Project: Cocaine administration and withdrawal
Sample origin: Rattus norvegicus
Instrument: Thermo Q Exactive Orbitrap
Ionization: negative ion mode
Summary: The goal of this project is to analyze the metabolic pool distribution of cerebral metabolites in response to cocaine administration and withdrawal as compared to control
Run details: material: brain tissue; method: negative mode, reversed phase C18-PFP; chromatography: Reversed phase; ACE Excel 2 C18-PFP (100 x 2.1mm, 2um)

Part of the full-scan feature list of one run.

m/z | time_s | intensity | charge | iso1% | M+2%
647.0 | 61 | 8.2e3 | 1 | 21 | 7
187.1 | 61 | 7.4e3 | - | - | -
545.3 | 61 | 5.4e3 | 1 | 39 | -
971.1 | 62 | 2.8e4 | 1 | 30 | 11
245.2 | 62 | 1.0e4 | 1 | 17 | -
487.1 | 62 | 1.2e4 | 1 | 24 | -
363.0 | 63 | 4.1e4 | 1 | 18 | 5
111.1 | 63 | 1.1e4 | - | - | -
542.3 | 63 | 8.4e3 | 1 | 37 | -
847.1 | 63 | 8.2e3 | 1 | 52 | -
243.1 | 63 | 2.2e4 | 1 | 18 | -
372.1 | 63 | 2.1e4 | 1 | 23 | 9
858.1 | 64 | 9.2e3 | 1 | 35 | -
147.1 | 64 | 2.4e4 | - | - | -
249.1 | 64 | 9.5e3 | 1 | 20 | 18
342.2 | 64 | 7.0e3 | - | - | -
367.1 | 64 | 6.4e3 | 1 | 25 | 16
817.0 | 65 | 2.9e4 | 1 | 38 | 18
299.9 | 65 | 2.1e4 | 1 | 15 | -
299.1 | 65 | 1.4e4 | - | - | -
154.0 | 65 | 1.2e4 | - | - | -
310.1 | 65 | 9.3e3 | 1 | 26 | 17
343.1 | 65 | 6.2e3 | 1 | 29 | -
631.1 | 65 | 3.4e4 | 1 | 28 | 16
303.0 | 65 | 2.9e4 | 1 | 13 | -
196.0 | 65 | 1.9e4 | - | - | -
259.2 | 65 | 1.3e4 | 1 | 20 | 16
630.2 | 65 | 7.3e3 | - | - | -
197.1 | 65 | 6.3e3 | - | - | -
345.1 | 65 | 5.6e3 | 1 | 36 | -
230.2 | 66 | 1.3e4 | 1 | 17 | -
628.2 | 66 | 1.3e4 | 1 | 31 | -
262.1 | 66 | 8.9e3 | - | - | -
729.1 | 66 | 7.8e3 | 1 | 40 | -
625.0 | 66 | 7.2e3 | 1 | 23 | -
477.2 | 66 | 6.6e3 | - | - | -
397.1 | 66 | 7.9e3 | 1 | 39 | 19
245.1 | 66 | 8.1e3 | - | - | -
405.2 | 67 | 9.2e3 | - | - | -
145.0 | 67 | 8.9e3 | - | - | -
402.1 | 67 | 5.7e3 | - | - | -
253.1 | 67 | 3.4e4 | - | - | -
121.0 | 67 | 2.5e4 | - | - | -
507.0 | 67 | 7.2e3 | 1 | 42 | -
271.1 | 68 | 9.3e3 | - | - | -
242.1 | 68 | 1.1e4 | - | - | -
413.2 | 69 | 2.5e4 | 1 | 15 | -
254.1 | 69 | 1.5e4 | - | - | -
849.0 | 70 | 7.6e3 | - | - | -
299.1 | 71 | 3.8e4 | 1 | 14 | -
168.1 | 72 | 1.0e4 | - | - | -
632.2 | 72 | 6.0e3 | 1 | 58 | -
553.0 | 72 | 5.6e3 | 1 | 40 | 25
276.1 | 72 | 1.6e4 | - | - | -
286.1 | 72 | 1.1e4 | - | - | -
355.2 | 72 | 9.5e3 | 1 | 17 | -
830.1 | 72 | 2.7e4 | - | - | -
767.0 | 72 | 1.1e4 | 1 | 40 | -
233.1 | 72 | 8.7e3 | 1 | 12 | -
322.2 | 72 | 7.8e3 | 1 | 20 | -
577.3 | 73 | 3.0e4 | 1 | 23 | 6
542.2 | 74 | 5.8e3 | 1 | 31 | -
187.1 | 74 | 5.5e3 | 1 | 22 | -
963.0 | 74 | 2.5e4 | 1 | 44 | 15
359.1 | 74 | 1.2e4 | 1 | 26 | -
996.0 | 75 | 2.7e4 | 1 | 42 | 13
135.0 | 75 | 2.2e4 | 1 | 9 | -
925.2 | 75 | 1.6e4 | 1 | 34 | -
216.1 | 75 | 1.2e4 | 1 | 19 | 14
995.3 | 75 | 7.3e3 | - | - | -
167.1 | 75 | 5.7e3 | - | - | -
246.1 | 75 | 5.6e3 | - | - | -
180.1 | 76 | 1.7e4 | 1 | 15 | 7
358.2 | 77 | 7.9e3 | - | - | -
494.2 | 78 | 4.2e4 | 1 | 21 | 5
235.0 | 78 | 1.4e4 | - | - | -
929.1 | 78 | 9.5e3 | - | - | -
205.1 | 78 | 8.6e3 | - | - | -
206.0 | 78 | 2.6e4 | 1 | 10 | -
191.1 | 78 | 1.7e4 | - | - | -
190.1 | 78 | 7.1e3 | - | - | -
236.1 | 79 | 2.7e4 | 1 | 14 | -
277.1 | 79 | 9.4e3 | - | - | -
192.1 | 79 | 8.7e3 | 1 | 22 | 11
434.3 | 79 | 6.3e3 | - | - | -
466.0 | 79 | 8.4e3 | 1 | 30 | 9
210.1 | 80 | 6.6e3 | - | - | -
461.2 | 80 | 1.7e4 | 1 | 22 | -
396.3 | 80 | 1.1e4 | 1 | 30 | -
230.1 | 80 | 8.2e3 | - | - | -
930.1 | 80 | 5.6e3 | 1 | 34 | -
243.1 | 81 | 2.4e4 | 1 | 18 | 8
335.1 | 81 | 6.0e3 | 1 | 36 | -
499.3 | 82 | 8.8e3 | 1 | 36 | 16
137.0 | 82 | 7.8e3 | - | - | -
215.2 | 82 | 7.3e3 | - | - | -
656.3 | 82 | 4.3e4 | 1 | 28 | -
273.1 | 82 | 1.6e4 | - | - | -
582.4 | 82 | 9.7e3 | 1 | 24 | -
491.3 | 82 | 6.8e3 | 1 | 33 | -
370.2 | 83 | 1.2e4 | 1 | 19 | -
385.2 | 83 | 3.0e4 | 1 | 16 | -
883.7 | 83 | 1.3e4 | - | - | -
929.8 | 83 | 9.2e3 | - | - | -
329.1 | 83 | 7.2e3 | - | - | -
379.2 | 83 | 5.8e3 | 1 | 39 | -
515.0 | 83 | 5.5e3 | 1 | 38 | -
344.1 | 84 | 2.9e4 | 1 | 21 | 7
841.4 | 84 | 1.2e4 | - | - | -
930.3 | 84 | 6.1e3 | - | - | -
901.6 | 84 | 1.8e4 | 1 | 23 | 16
224.1 | 84 | 1.8e4 | 1 | 21 | -
503.1 | 84 | 1.0e4 | - | - | -
101.0 | 84 | 7.1e3 | - | - | -
148.1 | 84 | 7.0e3 | - | - | -
958.4 | 84 | 5.9e3 | - | - | -
983.2 | 84 | 5.8e3 | 1 | 48 | -
384.2 | 84 | 5.4e3 | - | - | -
274.1 | 84 | 2.9e4 | 1 | 12 | 14
188.1 | 84 | 2.7e4 | 1 | 13 | -
401.2 | 84 | 2.0e4 | 1 | 24 | 6
116.1 | 84 | 1.7e4 | - | - | -
661.9 | 84 | 1.7e4 | 1 | 28 | -
358.2 | 84 | 1.0e4 | - | - | -
581.3 | 84 | 8.3e3 | - | - | -
266.1 | 84 | 7.0e3 | - | - | -
707.4 | 84 | 6.4e3 | 1 | 23 | -
194.1 | 85 | 2.9e4 | 1 | 16 | -
440.2 | 85 | 1.1e4 | 1 | 27 | -
215.1 | 85 | 5.4e3 | - | - | -
438.1 | 86 | 3.3e4 | 1 | 21 | -
524.0 | 86 | 8.3e3 | - | - | -
200.2 | 86 | 6.8e3 | - | - | -
473.2 | 86 | 5.6e3 | - | - | -
386.2 | 86 | 2.7e4 | 1 | 21 | -
155.0 | 86 | 1.7e4 | - | - | -
149.0 | 86 | 1.3e4 | - | - | -
587.8 | 86 | 1.1e4 | 1 | 30 | -
344.2 | 86 | 1.0e4 | 1 | 35 | -
341.1 | 86 | 5.5e3 | - | - | -
423.0 | 86 | 4.2e4 | 1 | 35 | 10
329.1 | 86 | 2.5e4 | 1 | 21 | 10
190.1 | 86 | 6.8e3 | - | - | -
201.2 | 86 | 5.7e3 | - | - | -
197.1 | 86 | 5.4e3 | - | - | -
553.9 | 87 | 3.8e4 | - | - | -
404.2 | 87 | 1.9e4 | 1 | 18 | -
381.1 | 87 | 3.2e4 | 1 | 25 | -
461.3 | 87 | 1.6e4 | - | - | -
553.4 | 87 | 1.3e4 | - | - | -
547.2 | 87 | 6.5e3 | - | - | -
146.2 | 88 | 1.1e4 | 1 | 16 | -
88.0 | 88 | 8.9e3 | - | - | -
459.1 | 88 | 7.6e3 | - | - | -
228.1 | 88 | 5.9e3 | - | - | -
374.1 | 88 | 3.1e4 | 1 | 17 | -
476.1 | 88 | 2.1e4 | 1 | 46 | -
380.2 | 88 | 1.9e4 | - | - | -
302.1 | 88 | 1.2e4 | - | - | -
592.8 | 88 | 9.8e3 | - | - | -
316.1 | 88 | 6.8e3 | - | - | -
622.3 | 88 | 6.2e3 | - | - | -
116.1 | 88 | 6.0e3 | - | - | -
490.0 | 89 | 9.5e3 | 1 | 29 | 19
125.1 | 89 | 8.8e3 | - | - | -
489.2 | 89 | 5.9e3 | - | - | -
422.2 | 89 | 5.7e3 | - | - | -
501.2 | 89 | 3.9e4 | - | - | -
204.0 | 89 | 2.9e4 | - | - | -
454.2 | 89 | 1.5e4 | 1 | 29 | -
290.1 | 89 | 1.2e4 | - | - | -
389.2 | 89 | 6.1e3 | 1 | 35 | -
642.1 | 89 | 6.1e3 | 1 | 47 | -
400.1 | 89 | 1.3e4 | 1 | 24 | -
317.1 | 89 | 7.5e3 | - | - | -
160.2 | 89 | 7.3e3 | - | - | -
236.1 | 90 | 2.3e4 | 1 | 16 | 17
224.1 | 90 | 1.3e4 | 1 | 25 | -
469.6 | 90 | 9.7e3 | 1 | 41 | -
272.2 | 90 | 9.5e3 | - | - | -
453.2 | 90 | 9.3e3 | - | - | -
394.1 | 90 | 8.7e3 | - | - | -
506.2 | 90 | 7.2e3 | 1 | 22 | -
484.0 | 90 | 6.8e3 | 1 | 39 | -
118.0 | 90 | 6.2e3 | - | - | -
243.1 | 90 | 2.8e4 | - | - | -
244.2 | 90 | 1.0e4 | - | - | -
686.9 | 90 | 8.4e3 | 1 | 60 | -
221.2 | 91 | 2.2e4 | 1 | 9 | -
440.2 | 91 | 1.3e4 | 1 | 28 | -
465.2 | 91 | 1.2e4 | 1 | 37 | 18
541.0 | 91 | 7.8e3 | 1 | 34 | -
256.2 | 91 | 7.6e3 | - | - | -
167.0 | 91 | 2.3e4 | 1 | 14 | -
324.2 | 91 | 2.2e4 | 1 | 17 | -
219.1 | 91 | 1.4e4 | - | - | -
289.1 | 91 | 6.6e3 | - | - | -
350.1 | 92 | 2.7e4 | - | - | -
700.1 | 92 | 9.5e3 | 1 | 51 | -
301.1 | 92 | 9.3e3 | - | - | -
530.5 | 92 | 7.9e3 | - | - | -
629.0 | 92 | 6.7e3 | - | - | -
720.1 | 92 | 5.6e3 | 1 | 54 | 30
475.2 | 92 | 5.6e3 | - | - | -
622.0 | 92 | 2.8e4 | 1 | 33 | 13
302.1 | 92 | 1.4e4 | - | - | -
258.1 | 92 | 7.2e3 | - | - | -
206.0 | 93 | 2.2e4 | - | - | -
274.1 | 93 | 1.7e4 | - | - | -
476.2 | 93 | 1.4e4 | - | - | -
680.0 | 93 | 1.4e4 | - | - | -
259.2 | 93 | 8.9e3 | - | - | -
257.1 | 93 | 2.0e4 | - | - | -
228.1 | 93 | 1.4e4 | - | - | -
612.2 | 93 | 1.2e4 | 1 | 31 | -
755.9 | 93 | 9.9e3 | 1 | 35 | -
503.2 | 93 | 8.9e3 | - | - | -
627.1 | 93 | 6.6e3 | 1 | 35 | -
711.0 | 93 | 6.2e3 | - | - | -
227.2 | 93 | 6.1e3 | - | - | -
971.8 | 93 | 6.1e3 | - | - | -
468.1 | 93 | 5.9e3 | - | - | -
606.2 | 93 | 5.4e3 | - | - | -
567.2 | 94 | 2.7e4 | 1 | 22 | 7
835.1 | 94 | 2.3e4 | 1 | 33 | -
444.2 | 94 | 1.8e4 | - | - | -
736.0 | 94 | 1.5e4 | 1 | 31 | -
681.0 | 94 | 1.0e4 | 1 | 39 | -
279.0 | 94 | 9.3e3 | - | - | -
451.0 | 94 | 6.4e3 | - | - | -
712.1 | 94 | 9.6e3 | - | - | -
865.9 | 94 | 7.9e3 | 1 | 52 | -
163.1 | 94 | 6.6e3 | - | - | -
542.8 | 94 | 4.2e4 | 1 | 18 | -
330.1 | 94 | 3.3e4 | 1 | 25 | -
597.8 | 94 | 2.0e4 | 1 | 42 | -
865.5 | 94 | 1.7e4 | - | - | -
251.1 | 94 | 6.8e3 | - | - | -
557.2 | 94 | 6.3e3 | - | - | -
858.9 | 95 | 2.5e4 | 1 | 59 | -
208.1 | 95 | 2.3e4 | - | - | -
420.2 | 95 | 1.3e4 | 1 | 46 | -
550.9 | 95 | 1.0e4 | 1 | 24 | -
591.2 | 95 | 2.4e4 | 1 | 37 | 18
229.0 | 95 | 1.6e4 | - | - | -
986.9 | 95 | 6.3e3 | - | - | -
753.1 | 96 | 1.8e4 | 1 | 41 | -
663.9 | 96 | 1.8e4 | 1 | 41 | -
656.0 | 96 | 6.8e3 | - | - | -
712.9 | 96 | 6.8e3 | - | - | -
759.1 | 96 | 5.7e3 | - | - | -
761.1 | 96 | 4.2e4 | 1 | 36 | -
372.2 | 96 | 2.7e4 | 1 | 17 | -
369.1 | 96 | 2.6e4 | 1 | 22 | -
378.2 | 96 | 1.3e4 | - | - | -
478.2 | 96 | 7.4e3 | - | - | -
749.9 | 96 | 5.4e3 | - | - | -
694.9 | 97 | 3.1e4 | 1 | 35 | -
978.0 | 97 | 2.0e4 | 1 | 63 | 25
946.0 | 97 | 1.6e4 | 1 | 48 | 16
977.3 | 97 | 1.4e4 | - | - | -
934.9 | 97 | 1.1e4 | - | - | -
435.1 | 97 | 1.1e4 | - | - | -
663.0 | 97 | 9.7e3 | - | - | -
769.0 | 97 | 2.0e4 | 1 | 32 | 15
259.2 | 97 | 1.8e4 | 1 | 23 | -
825.0 | 97 | 9.1e3 | 1 | 50 | -
288.1 | 97 | 6.1e3 | - | - | -
150.0 | 97 | 5.9e3 | - | - | -
870.0 | 97 | 5.8e3 | 1 | 42 | -
453.2 | 97 | 5.5e3 | - | - | -
896.0 | 98 | 1.9e4 | 1 | 46 | -
330.1 | 98 | 1.8e4 | - | - | -
316.2 | 98 | 1.2e4 | - | - | -
240.1 | 98 | 7.3e3 | - | - | -
948.9 | 98 | 6.1e3 | - | - | -
315.2 | 98 | 6.0e3 | - | - | -
666.1 | 98 | 6.0e3 | - | - | -
383.1 | 98 | 2.3e4 | - | - | -
341.1 | 98 | 6.5e3 | 1 | 26 | -
295.2 | 98 | 6.5e3 | - | - | -
393.0 | 99 | 1.7e4 | - | - | -
256.2 | 99 | 7.6e3 | - | - | -
217.1 | 99 | 5.6e3 | - | - | -
251.1 | 99 | 3.4e4 | - | - | -
245.0 | 99 | 1.7e4 | 1 | 13 | -
325.1 | 99 | 8.3e3 | - | - | -
677.2 | 99 | 7.5e3 | 1 | 57 | -
162.1 | 99 | 7.2e3 | - | - | -
445.2 | 99 | 6.5e3 | 1 | 37 | -
542.3 | 100 | 2.1e4 | 1 | 22 | -
436.2 | 100 | 2.0e4 | - | - | -
590.1 | 100 | 1.1e4 | 1 | 41 | -
971.4 | 100 | 7.3e3 | - | - | -
452.2 | 100 | 6.7e3 | - | - | -
434.2 | 100 | 6.7e3 | - | - | -
344.0 | 100 | 4.0e4 | 1 | 20 | 6
164.0 | 101 | 1.9e4 | - | - | -
316.1 | 101 | 1.2e4 | - | - | -
650.2 | 101 | 1.1e4 | 1 | 42 | -
488.1 | 101 | 9.1e3 | - | - | -
244.2 | 101 | 8.5e3 | - | - | -
484.3 | 101 | 7.5e3 | - | - | -
549.1 | 101 | 6.9e3 | - | - | -
429.2 | 101 | 6.1e3 | - | - | -
317.1 | 101 | 5.9e3 | - | - | -
157.1 | 101 | 4.0e4 | 1 | 10 | -
437.3 | 101 | 3.5e4 | 1 | 24 | 11
192.0 | 101 | 3.4e4 | 1 | 18 | -
485.0 | 101 | 2.1e4 | 1 | 23 | -
777.2 | 101 | 8.6e3 | - | - | -
955.2 | 101 | 6.6e3 | 1 | 66 | -
464.1 | 101 | 6.5e3 | 1 | 36 | -
764.3 | 101 | 5.8e3 | - | - | -
475.1 | 102 | 2.2e4 | - | - | -
175.1 | 102 | 1.1e4 | - | - | -
137.0 | 102 | 1.0e4 | - | - | -
269.1 | 102 | 9.1e3 | 1 | 30 | 17
500.2 | 102 | 5.5e3 | - | - | -
266.1 | 102 | 1.4e4 | - | - | -
520.1 | 102 | 5.6e3 | - | - | -
250.1 | 102 | 3.4e4 | - | - | -
400.2 | 102 | 2.9e4 | 1 | 30 | -
259.1 | 102 | 2.0e4 | 1 | 13 | -
395.2 | 102 | 1.1e4 | 1 | 29 | -
227.1 | 102 | 9.8e3 | - | - | -
635.3 | 102 | 9.4e3 | 1 | 45 | -
174.1 | 102 | 7.6e3 | - | - | -
384.2 | 102 | 6.4e3 | - | - | -
160.1 | 103 | 3.9e4 | - | - | -
328.2 | 103 | 8.7e3 | - | - | -
207.1 | 103 | 6.5e3 | - | - | -
394.2 | 103 | 6.1e3 | - | - | -
738.9 | 103 | 3.9e4 | 1 | 29 | -
761.2 | 103 | 1.6e4 | - | - | -
314.1 | 103 | 1.5e4 | 1 | 23 | -
229.2 | 103 | 9.3e3 | - | - | -
467.1 | 103 | 7.4e3 | 1 | 36 | -
194.1 | 104 | 2.3e4 | 1 | 20 | -
257.2 | 104 | 1.3e4 | - | - | -
477.0 | 104 | 1.2e4 | 1 | 25 | -
274.2 | 104 | 9.2e3 | - | - | -
263.1 | 104 | 7.5e3 | - | - | -
608.1 | 104 | 7.5e3 | - | - | -
331.2 | 104 | 5.8e3 | - | - | -
854.2 | 104 | 3.7e4 | 1 | 44 | 20
281.2 | 104 | 1.1e4 | - | - | -
499.2 | 104 | 1.0e4 | - | - | -
454.2 | 104 | 7.3e3 | - | - | -
496.0 | 104 | 7.3e3 | - | - | -
125.0 | 104 | 7.2e3 | - | - | -
497.0 | 104 | 6.2e3 | - | - | -
476.4 | 104 | 6.0e3 | - | - | -
258.1 | 105 | 2.5e4 | - | - | -
447.3 | 105 | 1.1e4 | 1 | 34 | 22
336.1 | 105 | 5.7e3 | - | - | -
400.1 | 105 | 2.5e4 | - | - | -
288.0 | 105 | 1.7e4 | - | - | -
821.0 | 105 | 6.4e3 | - | - | -
383.2 | 106 | 2.3e4 | - | - | -
256.2 | 106 | 1.8e4 | - | - | -
362.2 | 106 | 1.4e4 | - | - | -
469.2 | 106 | 9.8e3 | - | - | -
692.2 | 106 | 5.5e3 | - | - | -
719.3 | 106 | 9.3e3 | 1 | 35 | 20
208.1 | 107 | 3.4e4 | 1 | 10 | -
535.0 | 107 | 3.4e4 | 1 | 32 | -
557.2 | 107 | 9.0e3 | - | - | -
547.1 | 107 | 8.6e3 | - | - | -
365.1 | 107 | 8.4e3 | - | - | -
782.3 | 107 | 6.5e3 | 1 | 52 | -
398.2 | 107 | 6.0e3 | - | - | -
548.1 | 107 | 6.0e3 | - | - | -
695.1 | 107 | 5.8e3 | - | - | -
558.1 | 107 | 5.8e3 | - | - | -
426.1 | 107 | 3.9e4 | 1 | 27 | -
313.1 | 107 | 2.6e4 | - | - | -
693.2 | 107 | 6.2e3 | - | - | -
620.2 | 107 | 5.8e3 | - | - | -
257.1 | 108 | 1.4e4 | - | - | -
206.1 | 108 | 8.5e3 | - | - | -
560.0 | 108 | 8.2e3 | 1 | 45 | -
352.2 | 108 | 6.6e3 | - | - | -
467.0 | 109 | 1.1e4 | - | - | -
458.3 | 109 | 1.1e4 | 1 | 17 | -
761.2 | 109 | 8.8e3 | - | - | -
686.3 | 109 | 6.9e3 | - | - | -
685.2 | 109 | 6.0e3 | - | - | -
751.1 | 109 | 5.7e3 | - | - | -
130.0 | 109 | 2.4e4 | 1 | 11 | -
593.3 | 109 | 1.3e4 | 1 | 31 | 14
900.2 | 109 | 1.3e4 | - | - | -
978.0 | 109 | 9.6e3 | 1 | 48 | -
101.0 | 109 | 7.2e3 | - | - | -
616.2 | 109 | 6.2e3 | - | - | -
281.2 | 109 | 3.9e4 | 1 | 18 | -
607.2 | 109 | 3.4e4 | 1 | 19 | -
661.1 | 109 | 1.7e4 | - | - | -
609.3 | 109 | 1.5e4 | 1 | 37 | -
901.0 | 109 | 1.2e4 | 1 | 21 | -
